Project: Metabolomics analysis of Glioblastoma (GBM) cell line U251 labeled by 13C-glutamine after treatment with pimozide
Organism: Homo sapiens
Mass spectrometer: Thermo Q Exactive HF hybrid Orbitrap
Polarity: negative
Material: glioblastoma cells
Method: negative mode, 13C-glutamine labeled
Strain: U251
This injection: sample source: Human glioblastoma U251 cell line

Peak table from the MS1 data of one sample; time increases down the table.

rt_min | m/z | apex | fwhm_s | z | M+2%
1.04 | 392.751 | 5.0e5 | 1 | - | -
1.04 | 354.757 | 4.5e5 | 0 | - | -
1.04 | 452.705 | 4.4e5 | 1 | - | -
1.04 | 234.848 | 4.2e5 | 1 | - | -
1.04 | 410.717 | 4.1e5 | 0 | - | -
1.04 | 636.520 | 3.9e5 | 1 | - | -
1.04 | 448.668 | 3.6e5 | 1 | - | -
1.04 | 476.620 | 3.5e5 | 1 | - | -
1.04 | 618.550 | 3.3e5 | 1 | - | -
1.04 | 340.781 | 3.2e5 | 0 | - | -
1.04 | 510.663 | 3.0e5 | 0 | - | -
1.04 | 620.548 | 3.0e5 | 1 | - | -
1.04 | 534.579 | 3.0e5 | 1 | - | -
1.04 | 440.846 | 2.9e5 | 1 | - | -
1.04 | 416.666 | 2.9e5 | 1 | - | -
1.04 | 464.642 | 2.9e5 | 1 | - | -
1.04 | 556.764 | 2.8e5 | 1 | - | -
1.04 | 514.655 | 2.5e5 | 0 | - | -
1.04 | 512.659 | 2.5e5 | 0 | - | -
1.04 | 269.979 | 2.4e5 | 1 | - | -
1.04 | 532.582 | 2.3e5 | 1 | - | -
1.04 | 456.697 | 2.3e5 | 1 | - | -
1.04 | 222.915 | 2.2e5 | 0 | - | -
1.04 | 670.685 | 2.2e5 | 1 | - | -
1.04 | 582.555 | 2.2e5 | 1 | - | -
1.04 | 504.629 | 1.1e6 | 1 | - | -
1.04 | 500.634 | 1.1e6 | 1 | - | -
1.04 | 518.606 | 1.1e6 | 1 | - | -
1.04 | 460.647 | 1.1e6 | 1 | - | -
1.04 | 560.591 | 1.1e6 | 1 | - | -
1.04 | 388.712 | 1.1e6 | 1 | - | -
1.04 | 224.819 | 1.0e6 | 1 | - | -
1.04 | 576.564 | 1.0e6 | 1 | - | -
1.04 | 446.670 | 9.9e5 | 1 | - | -
1.04 | 458.650 | 9.7e5 | 1 | - | -
1.04 | 562.588 | 9.3e5 | 1 | - | -
1.04 | 578.562 | 9.1e5 | 1 | - | -
1.04 | 516.609 | 8.4e5 | 1 | - | -
1.04 | 382.720 | 8.4e5 | 1 | - | -
1.04 | 558.594 | 8.1e5 | 1 | - | -
1.04 | 462.644 | 7.6e5 | 1 | - | -
1.04 | 520.603 | 7.5e5 | 1 | - | -
1.04 | 346.727 | 7.3e5 | 1 | - | -
1.04 | 228.813 | 7.2e5 | 1 | - | -
1.04 | 574.567 | 6.6e5 | 1 | - | -
1.04 | 404.686 | 6.5e5 | 1 | - | -
1.04 | 440.679 | 6.3e5 | 1 | - | -
1.04 | 506.626 | 5.2e5 | 1 | - | -
1.04 | 564.585 | 5.1e5 | 1 | - | -
1.04 | 394.867 | 4.9e5 | 1 | - | -
1.04 | 398.694 | 4.9e5 | 1 | - | -
1.04 | 580.558 | 4.7e5 | 1 | - | -
1.04 | 302.745 | 4.6e5 | 1 | - | -
1.04 | 508.787 | 4.5e5 | 1 | - | -
1.04 | 594.535 | 4.2e5 | 1 | - | -
1.04 | 498.638 | 4.1e5 | 1 | - | -
1.04 | 570.740 | 4.1e5 | 1 | - | -
1.04 | 522.599 | 4.0e5 | 1 | - | -
1.04 | 390.709 | 3.9e5 | 1 | - | -
1.04 | 592.539 | 3.6e5 | 1 | - | -
1.04 | 514.611 | 3.4e5 | 0 | - | -
1.04 | 456.654 | 3.4e5 | 1 | - | -
1.04 | 610.728 | 3.4e5 | 1 | - | -
1.04 | 550.771 | 3.4e5 | 1 | - | -
1.04 | 474.624 | 3.0e5 | 1 | - | -
1.04 | 572.737 | 3.0e5 | 1 | - | -
1.04 | 504.674 | 1.7e5 | 1 | - | -
1.04 | 556.596 | 1.4e5 | 1 | - | -
1.04 | 402.688 | 1.3e6 | 1 | - | -
1.04 | 496.808 | 1.2e6 | 1 | - | -
1.04 | 400.692 | 1.2e6 | 1 | - | -
1.04 | 340.736 | 1.0e6 | 1 | - | -
1.04 | 552.768 | 7.5e5 | 1 | - | -
1.04 | 156.878 | 4.5e5 | 1 | - | -
1.04 | 332.750 | 4.5e5 | 1 | - | -
1.04 | 170.855 | 3.7e5 | 1 | - | -
1.04 | 612.725 | 3.4e5 | 1 | - | -
1.04 | 418.663 | 3.4e5 | 1 | - | -
1.04 | 360.704 | 3.2e5 | 1 | - | -
1.04 | 510.785 | 9.6e5 | 1 | - | -
1.04 | 214.836 | 9.4e5 | 1 | - | -
1.04 | 390.757 | 8.6e5 | 1 | - | -
1.04 | 492.813 | 7.9e5 | 1 | - | -
1.04 | 300.749 | 7.5e5 | 1 | - | -
1.04 | 512.781 | 7.5e5 | 1 | - | -
1.04 | 554.767 | 7.2e5 | 1 | - | -
1.04 | 404.733 | 6.8e5 | 1 | - | -
1.04 | 450.829 | 6.4e5 | 1 | - | -
1.04 | 297.883 | 6.2e5 | 1 | - | -
1.04 | 274.792 | 5.4e5 | 1 | - | -
1.04 | 498.804 | 5.4e5 | 1 | - | -
1.04 | 568.743 | 5.4e5 | 1 | - | -
1.04 | 189.858 | 5.1e5 | 1 | - | -
1.04 | 159.845 | 5.0e5 | 1 | - | -
1.04 | 298.751 | 4.5e5 | 1 | - | -
1.04 | 358.707 | 4.4e5 | 1 | - | -
1.04 | 514.778 | 4.1e5 | 1 | - | -
1.04 | 324.998 | 3.8e5 | 1 | - | -
1.04 | 241.921 | 3.5e5 | 1 | - | -
1.04 | 125.873 | 2.4e5 | 2 | - | -
1.04 | 172.831 | 2.4e5 | 2 | - | -
1.04 | 127.870 | 1.6e5 | 1 | - | -
1.04 | 141.868 | 1.5e5 | 1 | - | -
1.05 | 434.855 | 1.3e6 | 1 | - | -
1.05 | 243.923 | 1.3e6 | 1 | - | -
1.05 | 388.759 | 1.2e6 | 1 | - | -
1.05 | 452.826 | 1.0e6 | 1 | - | -
1.05 | 168.858 | 9.5e5 | 2 | - | -
1.05 | 386.762 | 8.3e5 | 1 | - | -
1.05 | 187.861 | 8.0e5 | 1 | - | -
1.05 | 454.823 | 7.2e5 | 1 | - | -
1.05 | 299.880 | 6.4e5 | 1 | - | -
1.05 | 357.839 | 5.7e5 | 1 | - | -
1.05 | 235.965 | 5.7e5 | 1 | - | -
1.05 | 170.833 | 5.6e5 | 1 | - | -
1.05 | 220.798 | 5.4e5 | 2 | - | -
1.05 | 131.046 | 5.4e5 | 1 | - | -
1.05 | 211.078 | 5.1e5 | 1 | - | -
1.05 | 291.927 | 5.0e5 | 1 | - | -
1.05 | 348.772 | 4.9e5 | 1 | - | -
1.05 | 338.906 | 4.8e5 | 1 | - | -
1.05 | 406.731 | 4.5e5 | 1 | - | -
1.05 | 293.924 | 4.5e5 | 1 | - | -
1.05 | 355.843 | 3.0e5 | 1 | - | -
1.05 | 338.713 | 2.6e5 | 1 | - | -
1.05 | 304.998 | 2.4e5 | 1 | - | -
1.05 | 396.865 | 2.3e5 | 1 | - | -
1.05 | 264.973 | 1.2e6 | 2 | - | -
1.05 | 278.950 | 1.2e6 | 1 | - | -
1.05 | 209.081 | 1.2e6 | 1 | - | -
1.05 | 332.798 | 1.2e6 | 1 | - | -
1.05 | 218.994 | 1.1e6 | 2 | - | -
1.05 | 234.869 | 9.7e5 | 2 | - | -
1.05 | 245.921 | 8.4e5 | 1 | - | -
1.05 | 233.968 | 8.4e5 | 1 | - | -
1.05 | 274.839 | 7.8e5 | 1 | - | -
1.05 | 380.891 | 7.3e5 | 1 | - | -
1.05 | 239.924 | 6.8e5 | 1 | - | -
1.05 | 236.866 | 6.8e5 | 1 | - | -
1.05 | 189.989 | 5.0e5 | 3 | - | -
1.05 | 336.715 | 4.9e5 | 1 | - | -
1.05 | 352.783 | 4.0e5 | 1 | - | -
1.05 | 292.827 | 2.8e5 | 2 | - | -
1.05 | 231.063 | 2.8e5 | 1 | - | -
1.05 | 294.824 | 2.8e5 | 1 | - | -
1.05 | 272.007 | 2.7e5 | 1 | - | -
1.05 | 385.903 | 2.1e5 | 1 | - | -
1.05 | 61.355 | 2.0e5 | 1 | - | -
1.05 | 336.908 | 1.3e6 | 1 | - | -
1.05 | 334.911 | 1.2e6 | 2 | - | -
1.05 | 178.006 | 1.2e6 | 3 | - | -
1.05 | 378.893 | 1.1e6 | 2 | - | -
1.05 | 376.896 | 9.9e5 | 2 | - | -
1.05 | 104.035 | 9.7e5 | 2 | - | -
1.05 | 250.861 | 8.3e5 | 3 | - | -
1.05 | 74.025 | 8.0e5 | 3 | - | -
1.05 | 344.778 | 6.7e5 | 1 | - | -
1.05 | 228.860 | 5.6e5 | 2 | - | -
1.05 | 384.953 | 3.5e5 | 1 | - | -
1.05 | 191.984 | 2.6e5 | 2 | - | -
1.05 | 498.851 | 2.6e5 | 1 | - | -
1.05 | 181.697 | 2.5e5 | 1 | - | -
1.05 | 222.795 | 2.3e5 | 1 | - | -
1.05 | 168.836 | 2.0e5 | 1 | - | -
1.05 | 380.938 | 1.2e6 | 1 | - | -
1.05 | 183.963 | 1.2e6 | 2 | - | -
1.05 | 346.775 | 8.9e5 | 1 | - | -
1.05 | 325.125 | 8.9e5 | 2 | - | -
1.05 | 214.049 | 8.7e5 | 3 | - | -
1.05 | 407.989 | 8.6e5 | 2 | - | -
1.05 | 322.980 | 8.6e5 | 1 | - | -
1.05 | 382.935 | 8.3e5 | 1 | - | -
1.05 | 467.945 | 8.2e5 | 1 | - | -
1.05 | 438.897 | 7.7e5 | 1 | - | -
1.05 | 409.986 | 7.4e5 | 1 | - | -
1.05 | 168.043 | 7.1e5 | 2 | - | -
1.05 | 288.816 | 6.9e5 | 1 | - | -
1.05 | 286.819 | 6.5e5 | 1 | - | -
1.05 | 325.945 | 6.3e5 | 1 | - | -
1.05 | 440.893 | 5.7e5 | 1 | - | -
1.05 | 131.083 | 5.6e5 | 1 | - | -
1.05 | 390.804 | 5.1e5 | 1 | - | -
1.05 | 220.992 | 4.8e5 | 1 | - | -
1.05 | 334.843 | 4.1e5 | 3 | - | -
1.06 | 352.028 | 9.5e5 | 3 | - | -
1.06 | 230.857 | 2.6e5 | 1 | - | -
1.06 | 243.039 | 8.8e5 | 2 | - | -
1.06 | 101.072 | 4.8e5 | 1 | - | -
1.06 | 172.900 | 2.7e5 | 3 | - | -
1.06 | 403.856 | 2.2e5 | 1 | - | -
1.06 | 401.859 | 7.6e5 | 2 | - | -
1.06 | 332.846 | 6.9e5 | 2 | - | -
1.06 | 394.038 | 5.8e5 | 1 | - | -
1.06 | 417.834 | 4.6e5 | 1 | - | -
1.07 | 301.916 | 1.1e6 | 3 | - | -
1.07 | 314.097 | 9.6e5 | 3 | - | -
1.07 | 287.939 | 6.9e5 | 2 | - | -
1.07 | 293.075 | 6.0e5 | 2 | - | -
1.07 | 345.898 | 5.5e5 | 3 | - | -
1.07 | 399.862 | 5.4e5 | 1 | - | -
